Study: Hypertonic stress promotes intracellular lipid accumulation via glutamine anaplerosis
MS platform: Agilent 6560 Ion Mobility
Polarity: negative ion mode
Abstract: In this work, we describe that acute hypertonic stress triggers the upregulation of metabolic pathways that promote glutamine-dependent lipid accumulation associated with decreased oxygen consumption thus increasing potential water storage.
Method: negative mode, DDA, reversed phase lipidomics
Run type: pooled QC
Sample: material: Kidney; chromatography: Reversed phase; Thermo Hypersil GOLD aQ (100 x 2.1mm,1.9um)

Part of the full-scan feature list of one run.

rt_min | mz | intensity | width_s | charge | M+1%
16.87 | 286.998 | 4.9e3 | 44 | - | -
16.87 | 401.008 | 4.7e3 | 44 | - | -
16.87 | 519.020 | 4.5e3 | 7 | - | -
16.87 | 381.000 | 4.4e3 | 14 | - | -
16.87 | 331.000 | 4.4e3 | 9 | - | -
16.87 | 385.010 | 4.2e3 | 39 | - | -
16.87 | 761.045 | 3.7e3 | 91 | - | -
16.87 | 513.017 | 3.7e3 | 5 | - | -
16.87 | 523.021 | 3.7e3 | 57 | - | -
16.87 | 585.029 | 3.6e3 | 49 | - | -
16.87 | 665.033 | 3.4e3 | 11 | - | -
16.88 | 280.994 | 5.1e3 | 27 | - | -
16.88 | 447.015 | 4.3e3 | 22 | - | -
16.88 | 395.004 | 4.1e3 | 11 | - | -
16.88 | 515.023 | 3.9e3 | 46 | - | -
16.88 | 845.051 | 3.4e3 | 63 | - | -
16.90 | 499.020 | 4.6e3 | 66 | - | -
16.90 | 1395.929 | 4.6e3 | 29 | 1 | 92
16.90 | 727.040 | 4.2e3 | 109 | - | -
16.90 | 567.019 | 4.2e3 | 13 | - | -
16.90 | 539.026 | 4.0e3 | 44 | - | -
16.90 | 753.045 | 4.0e3 | 54 | - | -
16.90 | 379.008 | 4.0e3 | 25 | - | -
16.90 | 595.025 | 3.9e3 | 24 | - | -
16.90 | 757.044 | 3.8e3 | 90 | - | -
16.90 | 491.020 | 3.7e3 | 16 | - | -
16.90 | 304.998 | 3.6e3 | 7 | - | -
16.90 | 367.011 | 3.6e3 | 7 | - | -
16.90 | 337.002 | 3.4e3 | 7 | - | -
16.90 | 292.999 | 3.3e3 | 11 | - | -
16.90 | 459.015 | 3.3e3 | 5 | - | -
16.92 | 239.059 | 6.6e3 | 6 | - | -
16.92 | 399.012 | 4.6e3 | 48 | - | -
16.92 | 289.007 | 4.2e3 | 53 | - | -
16.92 | 283.002 | 3.9e3 | 40 | - | -
16.92 | 533.029 | 3.8e3 | 15 | - | -
16.92 | 475.019 | 3.7e3 | 31 | - | -
16.92 | 681.033 | 3.7e3 | 15 | - | -
16.92 | 375.008 | 3.6e3 | 21 | - | -
16.92 | 425.008 | 3.4e3 | 7 | - | -
16.93 | 339.007 | 5.1e3 | 58 | - | -
16.93 | 313.078 | 4.8e3 | 6 | - | -
16.93 | 165.040 | 4.5e3 | 6 | - | -
16.93 | 345.003 | 4.5e3 | 19 | - | -
16.93 | 997.794 | 4.5e3 | 7 | 1 | 63
16.93 | 176.998 | 4.3e3 | 15 | - | -
16.93 | 547.021 | 3.9e3 | 15 | - | -
16.93 | 245.002 | 3.8e3 | 16 | - | -
16.93 | 807.050 | 3.8e3 | 24 | - | -
16.93 | 537.025 | 3.7e3 | 28 | - | -
16.93 | 445.004 | 3.6e3 | 14 | - | -
16.95 | 687.041 | 4.7e3 | 44 | - | -
16.95 | 330.994 | 4.4e3 | 13 | - | -
16.95 | 371.011 | 4.4e3 | 53 | - | -
16.95 | 691.035 | 4.4e3 | 31 | - | -
16.95 | 435.013 | 4.3e3 | 43 | - | -
16.95 | 465.024 | 4.2e3 | 4 | - | -
16.95 | 613.029 | 4.0e3 | 58 | - | -
16.95 | 659.035 | 3.8e3 | 30 | - | -
16.95 | 805.049 | 3.6e3 | 96 | - | -
16.95 | 507.020 | 3.5e3 | 22 | - | -
16.96 | 244.986 | 5.0e3 | 20 | - | -
16.96 | 715.043 | 4.2e3 | 120 | - | -
16.96 | 633.653 | 4.1e3 | 28 | - | -
16.96 | 1023.807 | 4.1e3 | 9 | 1 | 71
16.96 | 575.027 | 4.0e3 | 52 | - | -
16.96 | 477.020 | 3.9e3 | 57 | - | -
16.96 | 607.031 | 3.9e3 | 37 | - | -
16.96 | 317.004 | 3.9e3 | 51 | - | -
16.96 | 609.030 | 3.8e3 | 81 | - | -
16.96 | 1144.927 | 3.6e3 | 79 | - | -
16.96 | 673.040 | 3.6e3 | 48 | - | -
16.96 | 553.030 | 3.6e3 | 15 | - | -
16.96 | 573.030 | 3.6e3 | 39 | - | -
16.96 | 859.053 | 3.5e3 | 100 | - | -
16.96 | 449.019 | 3.5e3 | 11 | - | -
16.96 | 743.044 | 3.4e3 | 106 | - | -
16.96 | 893.058 | 3.4e3 | 28 | - | -
16.98 | 665.038 | 4.5e3 | 85 | - | -
16.98 | 236.997 | 4.4e3 | 82 | - | -
16.98 | 411.012 | 4.3e3 | 37 | - | -
16.98 | 417.008 | 4.2e3 | 6 | - | -
16.98 | 495.010 | 4.1e3 | 11 | - | -
16.98 | 325.005 | 4.0e3 | 8 | - | -
16.98 | 453.012 | 3.9e3 | 7 | - | -
16.98 | 709.042 | 3.8e3 | 30 | - | -
16.98 | 667.036 | 3.7e3 | 41 | - | -
16.98 | 865.053 | 3.5e3 | 57 | - | -
16.98 | 899.058 | 3.5e3 | 157 | - | -
16.98 | 863.056 | 3.4e3 | 89 | - | -
16.98 | 1039.801 | 3.4e3 | 6 | 1 | 94
16.99 | 451.020 | 4.9e3 | 38 | - | -
16.99 | 433.016 | 4.7e3 | 8 | - | -
16.99 | 493.023 | 4.1e3 | 53 | - | -
16.99 | 883.055 | 4.1e3 | 290 | - | -
16.99 | 557.030 | 4.1e3 | 16 | - | -
16.99 | 525.023 | 3.8e3 | 23 | - | -
16.99 | 1044.935 | 3.7e3 | 115 | - | -
16.99 | 403.014 | 3.5e3 | 12 | - | -
17.01 | 437.018 | 5.0e3 | 87 | - | -
